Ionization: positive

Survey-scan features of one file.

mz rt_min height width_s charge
545.470 17.33 3.7e1 3 -
626.534 17.33 3.6e1 3 -
478.421 17.33 2.9e1 7 -
870.769 17.33 2.9e1 8 -
877.833 17.33 2.1e1 5 -
149.935 17.33 1.5e1 4 -
657.591 17.33 7.3e1 10 -
586.518 17.33 6.5e1 6 -
518.465 17.33 4.8e1 8 -
1006.766 17.33 3.0e1 8 -
1042.783 17.33 2.4e1 5 -
186.148 17.33 2.3e1 5 -
304.979 17.33 1.6e1 3 -
313.230 17.33 1.6e1 7 -
547.491 17.34 5.9e1 8 -
721.586 17.34 5.4e1 4 -
480.445 17.34 3.9e1 8 -
906.796 17.34 3.2e1 10 -
454.431 17.34 2.7e1 8 -
743.707 17.34 2.4e1 6 -
513.408 17.34 1.9e1 4 -
702.850 17.35 6.7e1 12 -
689.654 17.35 6.2e1 7 -
469.923 17.35 6.1e1 14 -
494.466 17.35 4.7e1 11 -
705.705 17.35 4.6e1 4 -
736.721 17.35 4.1e1 4 -
401.942 17.35 3.1e1 6 -
468.440 17.35 2.7e1 3 -
1074.714 17.35 1.9e1 7 -
744.501 17.35 1.6e1 5 -
472.468 17.35 1.5e1 4 -
601.534 17.36 7.1e1 8 -
629.570 17.36 7.1e1 24 -
699.618 17.36 5.2e1 5 -
505.443 17.36 3.2e1 5 -
456.450 17.36 2.0e1 5 -
653.619 17.38 7.4e1 5 -
530.462 17.38 3.2e1 5 -
103.956 17.38 2.5e1 14 -
470.458 17.38 2.5e1 5 -
454.436 17.38 1.8e1 7 -
945.812 17.38 1.7e1 3 -
476.409 17.38 1.6e1 5 -
413.267 17.39 6.5e1 11 -
671.609 17.39 6.4e1 7 -
732.720 17.39 5.7e1 10 -
730.689 17.39 5.4e1 7 -
802.796 17.39 4.3e1 4 -
570.471 17.39 3.9e1 6 -
809.846 17.39 3.1e1 9 -
495.459 17.39 2.6e1 6 -
834.734 17.39 2.4e1 3 -
449.365 17.39 2.1e1 11 -
515.533 17.39 2.0e1 8 -
600.537 17.39 7.1e1 27 -
698.638 17.39 6.5e1 7 -
561.496 17.39 6.3e1 8 -
770.827 17.39 6.1e1 4 -
584.601 17.39 5.8e1 9 -
641.583 17.39 5.6e1 5 -
689.669 17.39 5.2e1 4 -
541.547 17.39 4.4e1 5 -
516.445 17.39 3.2e1 6 -
491.433 17.39 2.6e1 5 -
768.734 17.39 2.3e1 3 -
597.601 17.40 5.3e1 2 -
525.510 17.40 5.2e1 7 -
499.493 17.40 2.8e1 4 -
750.509 17.40 2.5e1 7 -
530.823 17.40 2.3e1 5 -
583.586 17.41 6.0e1 11 -
683.625 17.41 5.1e1 5 -
406.321 17.41 4.3e1 3 -
544.477 17.41 4.1e1 4 -
754.704 17.41 3.2e1 11 -
611.507 17.41 3.1e1 3 -
697.601 17.41 2.7e1 4 -
673.867 17.41 2.3e1 5 -
664.456 17.41 2.0e1 6 -
645.603 17.42 7.3e1 5 -
512.513 17.42 6.8e1 3 -
714.679 17.42 6.7e1 9 -
679.682 17.42 6.3e1 5 -
549.502 17.42 5.9e1 7 -
570.578 17.42 5.6e1 8 -
764.529 17.42 4.9e1 3 -
612.537 17.42 4.7e1 7 -
492.440 17.42 3.9e1 15 -
719.712 17.42 3.7e1 5 -
713.635 17.42 3.4e1 4 -
743.477 17.42 2.7e1 4 -
457.330 17.42 2.2e1 4 -
243.943 17.42 1.7e1 5 -
1178.724 17.42 1.6e1 6 -
399.308 17.43 6.6e1 6 -
673.624 17.43 6.6e1 6 -
490.423 17.43 2.9e1 10 -
450.391 17.43 2.5e1 3 -
704.694 17.44 7.2e1 4 -
587.508 17.44 6.4e1 4 -
643.592 17.44 6.4e1 13 -
1042.787 17.44 3.0e1 10 -
870.753 17.44 2.7e1 10 -
613.540 17.44 6.0e1 7 -
558.490 17.44 5.4e1 19 -
506.465 17.44 5.1e1 11 -
401.938 17.44 4.7e1 6 -
557.482 17.44 4.3e1 4 -
763.499 17.44 4.2e1 5 -
500.514 17.44 3.7e1 8 -
741.858 17.44 3.6e1 4 -
519.447 17.44 3.1e1 5 -
745.704 17.44 2.1e1 5 -
629.563 17.45 6.4e1 16 -
584.498 17.45 3.9e1 4 -
733.727 17.45 2.4e1 5 -
709.491 17.45 1.9e1 7 -
547.492 17.46 6.3e1 4 -
742.490 17.46 4.4e1 4 -
425.362 17.46 3.9e1 5 -
507.464 17.46 2.9e1 9 -
313.234 17.46 2.4e1 11 -
542.446 17.46 2.3e1 6 -
841.798 17.46 1.7e1 6 -
687.642 17.47 6.3e1 12 -
542.544 17.47 5.3e1 5 -
544.482 17.47 4.5e1 7 -
762.732 17.47 4.2e1 4 -
519.456 17.47 3.5e1 10 -
470.467 17.47 2.4e1 4 -
671.606 17.48 7.1e1 16 -
838.823 17.48 5.5e1 12 -
469.917 17.48 5.3e1 7 -
768.708 17.48 2.6e1 8 -
147.933 17.48 2.5e1 4 -
469.925 17.49 5.1e1 7 -
478.443 17.49 2.8e1 5 -
584.592 17.50 6.7e1 6 -
699.638 17.50 5.5e1 13 -
639.649 17.50 4.9e1 18 -
681.598 17.50 4.4e1 4 -
713.656 17.50 3.6e1 6 -
471.342 17.50 2.0e1 3 -
718.703 17.50 6.2e1 10 -
508.484 17.50 6.0e1 6 -
556.573 17.50 5.6e1 3 -
537.912 17.50 3.7e1 5 -
543.458 17.50 2.7e1 6 -
393.295 17.50 2.4e1 10 -
197.974 17.50 1.7e1 3 -
523.492 17.51 5.8e1 22 -
685.626 17.51 5.4e1 16 -
443.332 17.51 5.1e1 5 -
528.535 17.51 4.6e1 5 -
547.484 17.51 4.6e1 3 -
545.471 17.51 3.8e1 6 -
722.582 17.51 3.0e1 4 -
496.481 17.52 5.6e1 19 -
669.611 17.52 5.5e1 3 -
730.697 17.52 5.2e1 4 -
525.513 17.52 4.6e1 9 -
742.700 17.52 3.3e1 5 -
938.741 17.52 3.2e1 5 -
673.887 17.52 3.1e1 13 -
974.816 17.52 2.5e1 6 -
1074.753 17.52 2.1e1 6 -
327.241 17.52 1.8e1 3 -
512.509 17.53 7.0e1 22 -
575.521 17.53 6.5e1 10 -
496.471 17.53 5.9e1 8 -
598.605 17.53 5.3e1 4 -
696.618 17.53 4.8e1 5 -
731.682 17.53 4.3e1 4 -
748.741 17.53 4.0e1 5 -
102.089 17.53 3.1e1 9 -
653.555 17.53 2.8e1 4 -
665.671 17.54 6.2e1 5 -
413.279 17.54 5.7e1 3 -
532.478 17.54 5.5e1 11 -
535.495 17.54 4.8e1 6 -
906.811 17.54 4.0e1 6 -
492.457 17.54 3.5e1 6 -
514.411 17.54 2.2e1 4 -
429.309 17.54 1.6e1 5 -
682.637 17.55 6.0e1 9 -
712.655 17.55 5.8e1 7 -
597.610 17.55 5.4e1 3 -
506.468 17.55 5.2e1 6 -
627.558 17.55 5.2e1 5 -
542.558 17.55 5.0e1 15 -
569.571 17.55 4.9e1 10 -
573.502 17.55 4.6e1 4 -
484.480 17.55 4.4e1 5 -
487.356 17.55 4.1e1 6 -
514.524 17.55 4.0e1 3 -
762.732 17.55 3.7e1 6 -
741.865 17.55 3.1e1 6 -
640.675 17.55 3.0e1 7 -
529.429 17.55 2.7e1 3 -
497.484 17.55 2.6e1 6 -
677.652 17.55 7.3e1 11 -
661.615 17.55 7.2e1 4 -
421.325 17.55 6.6e1 8 -
673.621 17.55 6.5e1 3 -
549.513 17.55 6.3e1 6 -
586.526 17.55 5.3e1 5 -
129.987 17.55 4.7e1 41 -
605.898 17.55 4.2e1 4 -
537.505 17.56 6.2e1 5 -
520.473 17.56 5.8e1 11 -
714.677 17.56 5.8e1 7 -
679.685 17.56 4.9e1 4 -
977.792 17.56 1.7e1 5 -
657.594 17.57 6.3e1 8 -
700.653 17.57 6.1e1 7 -
583.585 17.57 5.8e1 3 -
730.707 17.57 5.4e1 5 -
669.600 17.57 5.2e1 4 -
480.446 17.57 3.0e1 6 -
508.473 17.58 5.1e1 3 -
654.663 17.58 2.7e1 4 -
313.238 17.58 2.4e1 6 -
697.630 17.59 3.9e1 5 -
772.743 17.59 3.3e1 7 -
713.645 17.59 2.9e1 3 -
499.495 17.59 2.2e1 8 -
456.460 17.59 1.4e1 4 -
553.540 17.60 6.1e1 8 -
100.111 17.60 5.1e1 3 -
683.610 17.60 4.2e1 5 -
748.715 17.60 3.3e1 5 -
186.146 17.60 3.1e1 5 -
584.597 17.61 4.7e1 4 -
557.474 17.61 3.4e1 4 -
643.587 17.61 4.9e1 6 -
701.646 17.61 4.4e1 5 -
401.930 17.61 4.4e1 6 -
639.537 17.61 3.0e1 8 -
611.507 17.61 2.9e1 5 -
530.829 17.61 2.5e1 8 -
243.941 17.61 1.7e1 5 -
264.932 17.61 1.4e1 5 -
498.496 17.62 3.8e1 6 -
1142.702 17.62 2.9e1 5 -
597.497 17.62 2.4e1 5 -
227.955 17.62 2.4e1 6 -
769.703 17.62 2.1e1 5 -
469.920 17.63 5.8e1 6 -
809.844 17.63 5.4e1 10 -
685.437 17.63 5.4e1 6 -
710.662 17.63 4.3e1 4 -
1074.738 17.63 3.7e1 5 -
758.730 17.63 3.3e1 8 -
105.954 17.63 2.3e1 6 -
468.446 17.63 2.1e1 4 -
499.896 17.63 2.0e1 3 -
802.773 17.64 6.4e1 11 -
938.749 17.64 4.9e1 12 -
443.320 17.64 3.0e1 3 -
504.439 17.64 2.3e1 5 -
871.757 17.64 1.7e1 5 -
490.426 17.64 1.5e1 6 -
753.658 17.64 1.5e1 5 -
673.876 17.65 4.8e1 10 -
508.473 17.65 4.7e1 3 -
605.896 17.65 4.1e1 3 -
744.716 17.65 3.7e1 4 -
511.486 17.65 3.2e1 4 -
431.905 17.65 2.9e1 6 -
743.722 17.65 2.1e1 5 -
700.663 17.66 6.2e1 4 -
1178.763 17.66 6.1e1 4 -
661.631 17.66 6.0e1 3 -
1246.738 17.66 5.2e1 3 -
907.806 17.66 2.6e1 4 -
764.521 17.66 2.2e1 5 -
1414.658 17.66 1.9e1 6 -
539.528 17.66 6.0e1 5 -
1314.744 17.66 5.0e1 4 -
877.828 17.66 4.7e1 8 -
573.510 17.66 4.6e1 4 -
570.592 17.66 4.3e1 5 -
1382.719 17.66 3.9e1 5 -
443.335 17.66 2.8e1 3 -
513.516 17.66 2.0e1 4 -
976.812 17.66 1.9e1 4 -
668.628 17.67 6.5e1 3 -
870.770 17.67 5.1e1 8 -
746.723 17.67 4.9e1 5 -
685.621 17.67 4.8e1 6 -
1006.750 17.67 4.6e1 6 -
750.731 17.67 4.1e1 14 -
1081.799 17.67 3.8e1 4 -
1142.731 17.67 3.7e1 5 -
1013.814 17.67 3.5e1 8 -
1210.713 17.67 3.0e1 9 -
686.436 17.67 2.5e1 3 -
493.437 17.67 2.3e1 4 -
479.422 17.67 2.3e1 3 -
691.669 17.68 6.6e1 10 -
802.784 17.68 5.8e1 9 -
741.866 17.68 5.6e1 8 -
641.565 17.68 5.5e1 3 -
1246.753 17.68 4.8e1 5 -
537.907 17.68 4.1e1 10 -
492.445 17.68 3.5e1 12 -
545.481 17.68 3.4e1 4 -
541.536 17.68 3.3e1 7 -
507.455 17.68 3.1e1 6 -
583.476 17.68 2.5e1 2 -
742.699 17.69 4.0e1 8 -
569.455 17.69 2.8e1 5 -
872.822 17.69 2.4e1 5 -
1143.712 17.69 2.0e1 6 -
612.620 17.70 5.3e1 4 -
718.681 17.70 5.0e1 4 -
945.816 17.70 3.6e1 12 -
611.503 17.70 3.3e1 3 -
839.832 17.70 3.2e1 8 -
628.563 17.71 7.2e1 7 -
697.639 17.71 6.5e1 4 -
469.925 17.71 6.2e1 6 -
712.640 17.71 4.8e1 4 -
470.463 17.71 2.4e1 5 -
489.405 17.71 2.4e1 5 -
774.783 17.71 2.3e1 3 -
907.824 17.71 2.2e1 3 -
702.679 17.72 6.9e1 7 -
700.656 17.72 6.4e1 6 -
534.493 17.72 6.3e1 8 -
551.526 17.72 6.2e1 11 -
639.647 17.72 6.0e1 8 -
741.850 17.72 4.6e1 5 -
626.550 17.72 4.4e1 4 -
401.932 17.72 4.1e1 5 -
1450.704 17.72 3.1e1 5 -
464.419 17.72 2.8e1 6 -
743.702 17.72 2.5e1 4 -
582.859 17.72 2.0e1 3 -
629.560 17.72 6.8e1 5 -
696.632 17.72 5.7e1 5 -
742.718 17.72 4.2e1 5 -
715.675 17.72 3.8e1 5 -
480.439 17.72 3.4e1 6 -
516.445 17.72 2.0e1 3 -
680.695 17.73 6.9e1 6 -
720.703 17.73 6.0e1 4 -
627.550 17.73 5.8e1 4 -
716.688 17.73 5.8e1 4 -
707.678 17.73 5.3e1 6 -
726.680 17.73 3.5e1 5 -
530.467 17.73 3.3e1 6 -
755.692 17.73 3.0e1 4 -
650.848 17.73 1.9e1 6 -
522.493 17.74 7.0e1 10 -
667.687 17.74 5.1e1 6 -
525.503 17.74 4.6e1 5 -
544.475 17.74 4.4e1 10 -
744.714 17.74 3.7e1 4 -
537.903 17.74 3.7e1 4 -
528.540 17.74 3.5e1 6 -
502.421 17.74 2.2e1 5 -
1278.687 17.74 2.1e1 5 -
575.514 17.75 6.5e1 4 -
546.494 17.75 6.0e1 7 -
587.523 17.75 5.8e1 17 -
469.917 17.75 5.6e1 4 -
669.595 17.75 4.9e1 5 -
521.476 17.75 4.9e1 5 -
694.481 17.75 4.0e1 6 -
511.500 17.75 4.0e1 4 -
870.759 17.75 3.7e1 4 -
505.442 17.75 3.6e1 3 -
841.786 17.75 3.4e1 6 -
504.445 17.75 2.7e1 5 -
481.449 17.75 2.5e1 4 -
478.428 17.75 2.3e1 6 -
447.895 17.75 2.2e1 4 -
466.431 17.75 2.2e1 8 -
536.874 17.75 2.0e1 3 -
483.452 17.75 2.0e1 3 -
675.640 17.76 7.3e1 8 -
573.503 17.76 5.4e1 10 -
520.481 17.76 4.6e1 3 -
533.468 17.76 3.9e1 3 -
519.463 17.76 3.7e1 11 -
711.634 17.76 3.7e1 4 -
509.472 17.76 3.3e1 7 -
1142.713 17.76 2.9e1 2 -
560.507 17.77 7.1e1 9 -
563.527 17.77 6.9e1 11 -
601.530 17.77 6.6e1 13 -
643.574 17.77 6.4e1 5 -
547.486 17.77 6.0e1 11 -
537.510 17.77 5.7e1 2 -
728.687 17.77 4.9e1 6 -
506.456 17.77 4.6e1 3 -
585.513 17.77 4.1e1 5 -
482.456 17.77 3.9e1 5 -
